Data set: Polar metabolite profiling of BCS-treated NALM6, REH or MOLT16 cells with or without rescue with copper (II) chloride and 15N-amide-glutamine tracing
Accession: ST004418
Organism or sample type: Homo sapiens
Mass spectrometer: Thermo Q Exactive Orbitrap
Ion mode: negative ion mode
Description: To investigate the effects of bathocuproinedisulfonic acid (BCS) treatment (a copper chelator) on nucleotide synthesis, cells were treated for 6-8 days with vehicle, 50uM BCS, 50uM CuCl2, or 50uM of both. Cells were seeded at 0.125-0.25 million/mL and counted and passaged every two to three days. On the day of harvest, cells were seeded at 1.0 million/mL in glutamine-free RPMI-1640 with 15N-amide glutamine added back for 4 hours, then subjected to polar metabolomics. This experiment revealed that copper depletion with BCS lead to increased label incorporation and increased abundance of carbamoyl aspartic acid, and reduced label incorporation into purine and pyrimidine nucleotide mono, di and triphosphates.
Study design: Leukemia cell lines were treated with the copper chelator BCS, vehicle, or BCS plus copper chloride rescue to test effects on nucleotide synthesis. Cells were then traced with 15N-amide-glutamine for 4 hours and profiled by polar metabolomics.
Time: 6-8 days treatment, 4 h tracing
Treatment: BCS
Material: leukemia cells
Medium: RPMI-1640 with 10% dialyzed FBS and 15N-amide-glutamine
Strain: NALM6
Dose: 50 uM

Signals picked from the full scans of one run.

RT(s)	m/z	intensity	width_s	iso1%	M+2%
548	409.100	1.8e5	4	-	-
548	231.063	1.7e5	4	-	-
548	357.028	1.7e5	4	-	-
548	287.041	1.6e5	4	-	-
548	389.053	1.5e5	4	-	-
548	309.916	1.5e5	4	-	-
549	260.988	2.0e5	5	-	-
551	220.148	2.1e5	3	-	-
552	190.037	2.8e6	10	-	-
552	261.949	2.7e6	3	-	-
552	273.977	2.1e6	3	-	-
552	350.976	2.0e6	3	-	-
552	303.975	2.0e6	3	-	-
552	380.065	1.9e6	6	-	-
552	593.961	1.8e6	3	-	-
552	347.043	1.8e6	4	-	-
552	349.059	1.7e6	4	-	-
552	261.967	1.7e6	3	-	-
552	275.980	1.7e6	3	-	-
552	392.065	1.6e6	4	-	-
552	625.950	1.4e6	3	-	-
552	519.980	1.2e6	3	-	-
552	391.033	1.2e6	4	-	-
552	374.054	1.1e6	4	-	-
552	389.014	9.9e5	4	-	-
552	339.057	9.8e5	9	-	-
552	322.022	9.3e5	4	-	-
552	379.053	8.4e5	4	-	-
552	365.036	8.4e5	4	-	-
552	341.073	7.5e5	4	-	-
552	389.034	7.4e5	4	-	-
552	274.001	7.1e5	3	-	-
552	291.072	6.4e5	4	-	-
552	379.033	5.5e5	4	-	-
552	371.020	5.1e5	3	-	-
552	321.047	5.0e5	4	-	-
552	231.063	4.9e5	3	-	-
552	255.234	4.8e5	4	-	-
552	392.053	4.6e5	4	-	-
552	425.086	4.5e5	6	-	-
552	323.062	4.5e5	4	-	-
552	349.042	4.1e5	4	-	-
552	361.023	4.1e5	4	-	-
552	349.981	4.1e5	4	-	-
552	321.985	3.5e5	3	-	-
552	489.069	3.1e5	4	-	-
554	86.001	1.7e6	4	-	-
554	211.003	1.4e6	9	-	-
554	272.090	1.1e6	3	-	-
554	253.003	8.2e5	3	-	-
554	117.021	8.1e5	10	-	-
554	212.076	7.5e5	31	-	-
554	73.029	7.5e5	9	-	-
554	332.063	7.5e5	3	-	-
554	375.004	6.0e5	3	-	-
554	234.993	5.9e5	3	-	-
554	456.087	5.7e5	4	-	-
554	361.048	4.5e5	4	-	-
554	271.005	3.7e5	6	-	-
554	393.015	3.0e5	4	-	-
554	386.067	2.9e5	4	-	-
555	337.042	4.9e5	4	-	-
555	351.087	4.1e5	4	-	-
555	317.032	3.5e5	4	-	-
558	385.063	2.3e6	7	-	-
558	86.001	2.7e6	6	-	-
558	213.983	2.4e6	18	-	-
558	85.030	1.9e6	10	-	-
558	382.063	5.2e5	3	-	-
558	345.058	3.7e5	2	-	-
561	332.076	5.5e5	9	-	-
561	333.068	3.6e5	4	-	-
561	362.994	2.5e5	4	-	-
561	271.004	2.4e5	6	-	-
561	387.068	2.1e5	4	-	-
564	229.977	2.6e6	3	1	-
564	163.027	2.0e6	4	-	-
564	276.987	1.9e6	3	1	-
564	426.937	1.9e6	4	-	-
564	393.049	1.8e6	3	-	-
564	332.063	1.4e6	4	-	-
564	392.065	1.3e6	3	-	-
564	335.043	1.3e6	4	-	-
564	410.960	1.3e6	4	-	-
564	277.944	1.3e6	4	-	-
564	253.003	1.2e6	6	-	-
564	124.000	1.2e6	6	-	-
564	229.987	1.0e6	4	-	-
564	393.014	1.0e6	4	-	-
564	347.043	9.9e5	4	-	-
564	363.038	9.9e5	4	-	-
564	260.993	9.3e5	3	-	-
564	261.949	9.1e5	4	-	-
564	272.089	8.7e5	3	3	-
564	365.037	8.7e5	3	-	-
564	349.042	8.4e5	4	-	-
564	389.014	8.3e5	9	-	-
564	345.058	7.1e5	5	-	-
564	275.980	6.9e5	4	-	-
564	390.049	6.9e5	4	-	-
564	593.961	6.8e5	4	-	-
564	533.060	6.7e5	4	-	-
564	381.049	6.7e5	4	-	-
564	403.969	6.5e5	4	-	-
564	365.975	6.2e5	4	-	-
564	275.013	6.1e5	4	-	-
564	539.024	6.0e5	4	-	-
564	357.028	6.0e5	4	-	-
564	391.034	5.8e5	9	-	-
564	409.100	5.6e5	7	6	-
564	233.031	5.6e5	4	-	-
564	261.062	5.5e5	4	-	-
564	374.054	5.5e5	7	-	-
564	380.064	5.1e5	4	-	-
564	541.023	5.0e5	4	-	-
564	386.067	4.9e5	4	-	-
564	231.063	4.9e5	7	-	-
564	549.059	4.6e5	7	-	-
564	319.048	4.4e5	4	-	-
564	379.053	4.3e5	4	-	-
564	317.052	4.1e5	4	-	-
564	346.046	3.9e5	4	-	-
564	361.023	3.9e5	4	-	-
564	391.069	3.7e5	4	-	-
564	490.084	3.3e5	3	-	-
564	261.967	3.3e5	4	-	-
564	348.060	3.3e5	4	-	-
565	265.057	4.8e5	3	-	-
565	386.113	2.4e5	4	-	-
565	335.017	2.3e5	4	-	-
567	351.040	1.6e5	6	-	-
570	229.987	1.7e6	5	-	-
570	277.944	1.2e6	7	-	-
570	253.003	1.2e6	6	-	-
570	363.038	1.1e6	6	-	-
570	374.054	1.0e6	5	-	-
570	391.033	9.3e5	6	-	-
570	392.065	8.5e5	6	-	-
570	260.993	7.7e5	5	-	-
570	380.065	7.5e5	5	-	-
570	334.077	6.7e5	5	-	-
570	261.949	6.5e5	7	-	-
570	390.049	6.4e5	6	-	-
570	274.000	6.1e5	6	-	-
570	265.057	5.7e5	6	-	-
570	303.975	5.2e5	5	-	-
570	365.037	4.9e5	5	-	-
570	233.031	4.8e5	6	-	-
570	549.059	4.7e5	4	-	-
570	275.980	4.6e5	6	-	-
570	275.014	4.5e5	6	-	-
570	541.024	4.5e5	6	-	-
570	273.977	4.3e5	7	-	-
570	293.176	4.1e5	6	-	-
570	381.049	4.0e5	7	-	-
570	380.986	3.9e5	7	-	-
570	261.062	3.8e5	6	-	-
570	572.995	3.8e5	7	-	-
570	390.037	3.8e5	6	-	-
570	427.940	3.7e5	6	-	-
570	366.987	3.5e5	4	-	-
570	291.073	3.3e5	6	-	-
570	593.960	3.2e5	6	-	-
570	403.969	3.2e5	7	-	-
570	354.065	3.0e5	4	-	-
570	357.027	2.9e5	6	-	-
570	391.069	2.9e5	6	-	-
570	389.035	2.9e5	6	-	-
570	346.062	2.9e5	4	-	-
570	539.026	2.9e5	6	-	-
570	362.054	2.7e5	7	-	-
570	333.068	2.7e5	6	-	-
570	422.004	2.6e5	8	-	-
570	346.046	2.3e5	7	-	-
571	220.148	5.6e5	6	-	-
572	374.042	2.7e6	6	-	-
572	393.049	1.9e6	6	-	-
572	305.052	1.7e6	6	-	-
572	247.046	7.9e5	6	-	-
572	276.988	7.9e5	6	-	-
572	361.048	7.4e5	6	-	-
572	392.053	5.6e5	6	-	-
572	349.059	4.3e5	6	-	-
573	335.043	1.4e6	5	-	-
573	534.124	1.0e6	2	-	-
573	397.964	9.1e5	8	-	-
573	361.023	7.3e5	5	-	-
573	292.068	7.1e5	6	-	-
573	365.995	5.7e5	6	-	-
573	409.099	4.6e5	2	-	-
573	245.031	3.5e5	2	-	-
573	365.975	3.0e5	3	-	-
573	389.052	2.8e5	3	-	-
573	373.058	2.6e5	4	-	-
573	327.034	2.1e5	3	-	-
573	551.071	2.0e5	9	-	-
573	465.069	2.0e5	4	-	-
573	261.967	1.9e5	3	-	-
573	348.063	1.7e5	4	-	-
573	324.065	1.7e5	3	-	-
